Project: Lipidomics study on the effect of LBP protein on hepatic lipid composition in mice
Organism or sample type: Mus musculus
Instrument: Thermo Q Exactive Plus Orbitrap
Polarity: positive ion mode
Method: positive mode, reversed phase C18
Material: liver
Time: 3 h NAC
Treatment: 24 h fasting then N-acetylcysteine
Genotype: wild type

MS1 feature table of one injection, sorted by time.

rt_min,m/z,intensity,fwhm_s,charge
8.53,1541.1210,1.4e6,6,-
8.53,850.7796,9.4e5,8,-
8.54,1538.1119,8.4e6,6,1
8.54,536.1644,8.0e6,4,1
8.54,734.5122,4.7e6,4,-
8.54,520.5076,1.5e6,13,-
8.56,651.5343,4.5e6,4,1
8.56,654.5084,2.2e6,4,-
8.58,1515.1162,8.7e6,11,-
8.58,932.6195,5.8e6,6,1
8.58,1588.1276,5.7e6,8,1
8.58,301.2212,2.9e6,9,-
8.58,226.1504,1.7e6,7,-
8.60,226.1438,2.9e6,6,-
8.60,341.3039,1.9e6,8,-
8.60,805.5536,1.9e6,17,-
8.62,782.9662,4.3e6,7,2
8.62,301.2309,3.7e6,9,-
8.64,783.5023,7.1e6,7,-
8.64,653.5501,3.6e6,7,-
8.64,782.1560,3.4e6,9,-
8.65,1514.1135,9.5e6,10,-
8.65,930.6033,6.4e6,7,1
8.65,1496.0662,3.3e6,7,1
8.65,786.5019,2.0e6,6,-
8.65,1601.0546,1.9e6,7,-
8.65,865.6425,1.1e6,7,-
8.65,818.5649,1.1e6,16,-
8.69,748.5260,8.9e6,6,-
8.69,804.5503,3.8e6,20,-
8.69,1695.1352,2.4e6,8,-
8.71,202.1484,8.5e6,7,-
8.71,301.2235,7.8e6,9,-
8.71,202.3991,4.2e6,7,-
8.73,202.3932,6.5e6,7,-
8.73,830.5661,4.7e6,8,1
8.73,774.5406,4.6e6,5,-
8.73,1677.0901,3.7e6,7,1
8.73,722.5111,2.4e6,5,-
8.73,1513.0410,1.9e6,6,-
8.77,863.5624,8.7e6,5,-
8.78,1522.0804,9.1e6,6,1
8.78,1621.1241,3.6e6,8,-
8.78,1507.0919,3.0e6,8,1
8.80,758.9516,5.5e6,10,1
8.82,780.5496,7.3e6,16,1
8.82,758.9660,3.3e6,11,-
8.82,379.2780,2.6e6,5,-
8.82,379.0272,2.3e6,6,-
8.84,758.2036,4.2e6,8,-
8.84,769.5587,2.5e6,12,-
8.88,1578.1429,9.7e6,5,1
8.90,724.5267,8.4e6,5,1
8.90,1574.1194,6.5e6,8,1
8.90,680.5240,3.1e6,4,-
8.90,690.5063,2.8e6,6,-
8.90,205.1428,2.3e6,7,-
8.91,1604.1586,6.9e6,4,1
8.93,813.5453,8.4e6,17,1
8.93,1530.0481,3.4e6,5,1
8.93,1560.1028,1.6e6,8,-
8.95,846.5986,8.4e6,8,1
8.95,599.5031,8.2e6,6,1
8.95,1192.8020,3.1e6,7,-
8.95,804.5525,1.7e6,13,-
8.98,1506.0476,6.1e6,8,1
8.98,430.3795,2.4e6,6,-
9.00,839.5590,2.7e6,14,-
9.00,298.6999,1.7e6,4,-
9.02,756.5520,1.6e6,28,-
9.02,1505.1340,9.7e5,6,-
9.04,625.5187,6.8e6,6,1
9.04,744.5536,6.5e6,5,1
9.04,778.5368,6.1e6,7,-
9.04,930.6053,4.5e6,6,1
9.04,653.5492,1.7e6,5,-
9.04,1528.1254,1.5e6,5,-
9.06,1655.1062,6.2e6,5,1
9.06,1600.1446,2.8e6,13,1
9.06,1642.1746,2.1e6,5,1
9.06,1556.0687,1.3e6,5,1
9.07,1567.1474,7.0e6,7,-
9.07,202.1486,6.0e6,6,-
9.07,1551.1194,5.9e6,9,1
9.07,202.3932,4.9e6,6,-
9.07,202.3993,2.9e6,6,-
9.09,830.5663,7.5e6,7,1
9.09,788.5432,3.8e6,27,-
9.09,1590.1437,2.1e6,14,-
9.09,875.7867,1.8e6,30,-
9.09,1614.1419,1.4e6,5,-
9.09,877.8010,1.3e6,10,-
9.11,752.6055,2.0e6,6,-
9.12,656.5242,8.9e6,6,1
9.12,1556.0981,6.8e6,5,1
9.12,1551.1455,5.8e6,4,-
9.12,301.2304,3.6e6,6,-
9.12,1578.1648,1.6e6,10,-
9.14,575.5021,6.3e6,7,1
9.14,1432.0344,4.6e6,5,1
9.14,1500.0963,4.0e6,6,1
9.14,1506.0828,2.9e6,6,1
9.14,1482.0548,2.1e6,6,1
9.14,385.2726,1.4e6,6,-
9.16,607.5098,8.8e6,5,1
9.16,1514.0581,5.3e6,7,1
9.16,770.5082,5.0e6,6,1
9.16,1540.1061,4.5e6,6,1
9.16,692.5580,4.2e6,6,1
9.16,918.6047,3.1e6,6,1
9.16,526.2916,2.0e6,4,-
9.16,641.5495,1.9e6,5,-
9.16,849.6460,1.8e6,5,1
9.16,508.2810,1.8e6,8,-
9.16,770.5678,1.7e6,4,-
9.16,738.5034,1.4e6,10,-
9.16,208.6523,1.2e6,12,-
9.18,1582.1139,3.9e6,6,1
9.18,1494.0670,2.3e6,7,1
9.19,531.5463,5.5e6,4,1
9.19,805.5916,3.3e6,7,-
9.19,1559.1150,3.0e6,15,-
9.19,513.5361,2.9e6,5,-
9.19,1544.1012,2.9e6,4,1
9.19,1528.0586,2.3e6,4,-
9.19,637.5187,9.6e5,4,-
9.19,208.9028,8.3e5,5,-
9.21,789.5466,2.2e6,26,-
9.21,850.5567,1.4e6,27,-
9.21,202.9026,8.2e5,6,-
9.21,383.3298,6.4e5,14,-
9.23,1490.0537,5.8e6,8,1
9.23,1522.0600,5.6e6,8,1
9.23,1520.0717,2.3e6,4,1
9.23,1584.1285,2.2e6,9,1
9.23,1552.0736,1.7e6,6,-
9.23,1570.1151,1.5e6,4,1
9.23,1458.0496,1.5e6,6,1
9.23,1509.0742,1.1e6,6,-
9.25,1484.0660,5.0e6,5,1
9.25,1548.0764,4.1e6,6,1
9.25,601.5183,3.9e6,7,1
9.25,630.5091,2.7e6,6,1
9.25,818.5653,2.7e6,8,1
9.25,524.5028,2.1e6,7,-
9.25,506.4925,1.6e6,5,-
9.25,1540.0721,1.2e6,6,-
9.27,804.5512,6.1e6,8,1
9.27,876.7971,2.7e6,30,-
9.27,757.5560,9.7e5,8,-
9.27,875.6620,8.2e5,9,-
9.29,718.5736,6.7e6,12,1
9.29,842.5657,2.6e6,8,1
9.29,796.5252,1.8e6,7,1
9.29,807.6359,1.6e6,5,-
9.29,652.5502,1.4e6,5,1
9.29,904.8268,1.1e6,5,-
9.29,898.7834,1.1e6,27,-
9.29,591.5337,1.0e6,7,-
9.29,663.4531,8.6e5,15,-
9.29,201.6393,5.5e5,10,-
9.31,839.5599,3.6e6,13,1
9.31,680.5245,3.3e6,4,1
9.31,682.5391,2.0e6,4,-
9.31,848.6133,1.5e6,7,1
9.31,337.2728,7.6e5,6,-
9.31,922.7826,6.5e5,8,-
9.31,282.2782,5.9e5,7,-
9.31,274.2733,5.7e5,10,-
9.32,900.7979,1.5e6,29,1
9.32,725.5297,6.6e5,5,-
9.34,554.5128,1.2e6,4,-
9.34,536.5031,9.6e5,4,-
9.34,828.5504,9.2e5,7,-
9.34,805.6390,7.7e5,4,-
9.36,732.5544,9.3e6,6,1
9.36,764.5561,3.9e6,5,1
9.36,886.6297,3.1e6,6,1
9.36,816.5883,3.1e6,5,1
9.36,657.5283,2.5e6,11,1
9.36,754.5361,1.9e6,5,1
9.36,868.5836,1.5e6,4,1
9.36,902.8135,1.4e6,12,-
9.36,1553.1628,9.1e5,5,-
9.36,826.5663,7.0e5,4,-
9.36,609.5240,6.4e5,4,-
9.36,496.3386,5.6e5,6,-
9.36,736.5282,5.5e5,5,-
9.36,251.1997,3.7e5,4,-
9.37,932.6203,7.3e6,4,1
9.37,838.5557,7.2e6,15,-
9.37,814.5558,3.8e6,15,1
9.37,655.5657,3.0e6,4,-
9.37,915.5944,2.0e6,4,-
9.37,615.4982,1.8e6,4,-
9.37,877.8013,1.3e6,12,-
9.37,850.7823,8.5e5,11,-
9.39,777.5597,7.3e6,5,-
9.39,906.6035,6.0e6,4,1
9.39,800.5575,2.8e6,5,1
9.39,1618.1736,2.0e6,13,-
9.39,625.5188,1.6e6,5,-
9.41,734.5686,9.5e6,6,-
9.41,1600.1288,8.5e6,6,1
9.41,1606.1773,6.6e6,6,-
9.41,820.6208,3.3e6,4,-
9.41,547.3981,3.0e6,8,-
9.41,1584.1339,1.6e6,4,-
9.41,1592.1598,1.4e6,12,-
9.43,954.6031,9.2e6,6,1
9.45,417.2934,1.8e6,5,-
9.45,858.5881,1.8e6,15,-
9.45,1609.1399,1.5e6,6,1
9.46,301.2265,5.3e6,11,-
9.46,417.0428,2.1e6,6,-
9.46,833.0509,2.0e6,9,-
9.46,209.3992,1.8e6,8,-
9.46,1593.1623,1.8e6,12,-
9.48,834.4520,4.0e6,11,-
9.48,1694.2044,3.2e6,5,1
9.50,1626.1469,7.3e6,6,1
9.50,579.5336,2.7e6,5,-
9.50,1579.1810,2.2e6,10,-
9.52,818.6041,6.1e6,6,1
9.52,788.5404,1.6e6,5,-
9.54,1589.1328,2.8e6,4,-
9.54,609.5248,1.2e6,5,-
9.55,337.2726,5.5e6,6,1
9.55,665.5122,4.2e6,4,-
9.55,876.7953,3.0e6,4,-
9.55,872.7654,2.7e6,13,-
9.55,716.5221,2.2e6,12,-
9.55,806.6055,2.0e6,4,-
9.57,762.5436,5.8e6,5,1
9.57,780.5535,5.7e6,5,1
9.57,1458.0868,2.3e6,6,1
9.59,1484.1012,7.6e6,6,1
9.59,770.6046,6.9e6,6,1
9.59,1565.1958,3.4e6,6,-
9.61,1526.1180,2.8e6,6,1
9.61,753.5862,2.6e6,5,-
9.61,837.5447,2.0e6,12,-
9.61,882.6056,1.7e6,8,-
9.61,840.5693,1.6e6,16,-
9.64,1491.1797,7.2e6,5,1
9.64,1510.1171,3.7e6,11,1
9.66,820.5827,5.6e6,6,-
9.66,821.5863,4.9e6,6,-
9.66,874.7830,4.1e6,13,-
9.66,1536.1291,1.7e6,6,1
9.66,830.5683,1.5e6,9,-
9.66,740.5224,1.3e6,13,1
9.66,658.5390,1.3e6,6,-
9.68,610.1841,7.4e6,4,1
9.70,798.5993,9.6e6,7,1
9.70,820.6184,3.8e6,5,-
9.70,760.9607,3.2e6,6,-
9.70,760.1883,3.2e6,6,-
9.70,1512.1282,2.2e6,10,-
9.70,1543.1435,1.5e6,4,-
9.72,730.5376,8.1e6,6,-
9.72,1460.1010,3.9e6,5,-
9.72,708.5544,2.5e6,4,-
9.72,861.7060,1.3e6,5,-
9.73,1546.1736,7.5e6,6,-
9.73,1544.1567,2.8e6,13,1
9.75,794.6030,7.1e6,6,-
9.75,811.0205,2.6e6,9,-
9.75,833.5844,2.5e6,9,-
9.77,202.9031,6.3e6,9,-
9.77,757.6206,4.1e6,13,1
9.77,930.6037,3.3e6,11,-
9.77,1644.1912,1.7e6,4,-
9.77,1528.1223,1.5e6,10,-
9.81,301.2295,9.1e6,5,-
9.81,792.9593,2.1e6,10,-
9.81,396.2708,1.1e6,6,-
9.83,783.6378,3.5e6,9,1
9.83,209.1503,3.4e6,8,-
9.83,1610.1086,2.9e6,5,1
9.83,893.6730,2.6e6,11,-
9.83,209.1562,2.0e6,8,-
9.83,209.4013,1.8e6,7,-
9.85,770.6042,1.9e6,7,-
9.85,879.6548,1.2e6,6,-
9.87,900.5945,7.5e6,4,1
9.87,862.6284,5.3e6,9,1
9.87,582.5081,5.3e6,6,-
9.87,708.5557,3.2e6,4,-
9.89,832.5815,7.8e6,5,1
9.89,814.5314,5.8e6,12,1
9.89,301.2218,2.7e6,18,-
9.89,605.5494,2.7e6,8,1
9.89,1626.1393,1.8e6,10,-
9.89,798.5980,1.7e6,15,-
9.89,875.7875,1.5e6,7,-
9.89,724.5288,1.3e6,4,-
9.90,641.5135,4.2e6,4,1
9.90,337.2728,3.8e6,6,-
9.90,791.5613,3.3e6,13,-
9.90,738.5429,2.3e6,4,-
9.90,702.5416,1.5e6,5,-
9.90,858.5947,1.4e6,6,-
9.90,900.7998,1.4e6,4,-
9.92,809.6510,5.2e6,5,-
9.92,1542.0874,3.1e6,4,1
9.92,872.7681,1.8e6,5,-
9.94,1547.1793,5.7e6,7,1
9.94,1606.1890,1.6e6,5,-
9.94,632.5233,1.1e6,12,-
9.96,814.6176,9.5e6,14,-
9.96,692.5218,6.5e6,6,1
9.96,1536.1350,5.9e6,4,1
9.96,798.0907,2.2e6,7,-
9.96,840.5723,1.4e6,14,-
9.98,780.5525,5.9e6,7,1
9.98,786.1818,3.3e6,4,-
9.98,766.5361,1.4e6,13,-
9.99,301.2313,2.9e6,25,-
9.99,1593.1664,1.6e6,9,1
10.01,748.5837,5.7e6,10,-
10.01,546.5232,4.6e6,6,-
10.01,1449.0442,4.5e6,4,1
10.01,724.5190,2.0e6,5,-
10.01,212.1561,1.3e6,5,-
10.03,728.6022,7.5e6,5,1
10.03,1634.2063,6.9e6,4,1
10.03,790.5584,6.8e6,13,-
10.03,1342.9242,6.8e6,5,1
10.03,736.5414,5.3e6,6,-
10.03,876.5936,2.6e6,4,-
10.03,723.5097,1.9e6,6,-
10.03,212.1505,1.6e6,6,-
10.05,745.6212,8.8e6,6,1
10.05,1504.1272,4.6e6,5,1
10.05,577.5176,2.0e6,6,-
10.05,824.5545,1.9e6,9,-
10.05,908.6007,1.9e6,5,-
10.06,812.5432,1.6e6,9,-
10.08,738.5421,7.6e6,6,1
10.08,1486.0818,4.5e6,4,1
10.08,810.6534,2.4e6,5,-
10.08,1528.1263,1.8e6,5,1
10.08,1616.1618,1.3e6,5,1
10.08,708.5530,1.1e6,8,-
10.10,1560.0962,4.8e6,8,1
10.10,1558.0805,2.3e6,9,1
10.10,830.5669,1.3e6,8,-
10.11,790.5308,7.6e6,8,1
10.11,869.6712,3.0e6,8,1
10.11,384.0189,1.6e6,4,-
10.11,1602.1409,1.1e6,7,-
10.13,1087.7360,3.3e6,5,1
10.13,384.2697,1.5e6,4,-
10.15,1512.0966,4.5e6,6,-
10.15,1630.1738,2.9e6,8,1
10.15,1487.1119,2.7e6,4,-
10.15,1514.1046,1.6e6,5,-
10.15,653.5495,1.3e6,6,-
10.17,790.6081,5.7e6,5,1
10.18,655.4687,7.3e6,5,1
10.18,662.5712,5.9e6,5,-
10.18,956.6204,1.8e6,5,-
10.18,873.7719,1.8e6,8,-
10.18,1482.8977,1.8e6,4,-
10.18,740.5549,1.7e6,7,-
10.18,902.8146,1.1e6,8,-
10.18,903.8163,1.0e6,11,-
10.20,772.5853,3.9e6,4,1
10.20,791.5651,1.9e6,10,-
10.22,209.1566,8.0e6,6,2
10.22,209.4009,6.3e6,6,-
10.22,209.4073,4.2e6,6,-
10.22,837.5235,3.3e6,5,-
10.22,1622.2056,2.8e6,5,1
10.22,682.5402,2.1e6,7,-
10.22,839.5583,9.0e5,7,-
10.25,1648.2216,7.4e6,5,1
10.25,1456.8845,2.4e6,5,1
10.27,1580.1594,5.3e6,9,1
10.27,203.1503,5.2e6,6,2
10.27,1624.2193,4.2e6,5,1
10.27,203.1564,3.6e6,6,-
10.27,203.4012,2.7e6,6,-
10.27,926.6098,2.5e6,4,-
10.27,203.4071,1.8e6,6,-
10.29,540.5338,6.7e6,7,1
10.29,1556.1602,4.4e6,9,1
10.29,1512.0955,4.2e6,7,1
10.29,1588.1634,3.8e6,5,1
10.29,1612.1611,3.8e6,5,1
10.29,1544.1001,3.5e6,5,1
10.29,640.6227,1.0e6,4,-
10.31,710.5706,9.0e6,6,1
10.31,766.5341,5.0e6,7,1
10.31,798.5392,3.4e6,11,1
10.31,1496.1042,2.7e6,4,1
10.31,714.5424,1.7e6,5,-
10.31,877.6769,1.5e6,6,-
10.31,845.6712,1.5e6,6,1
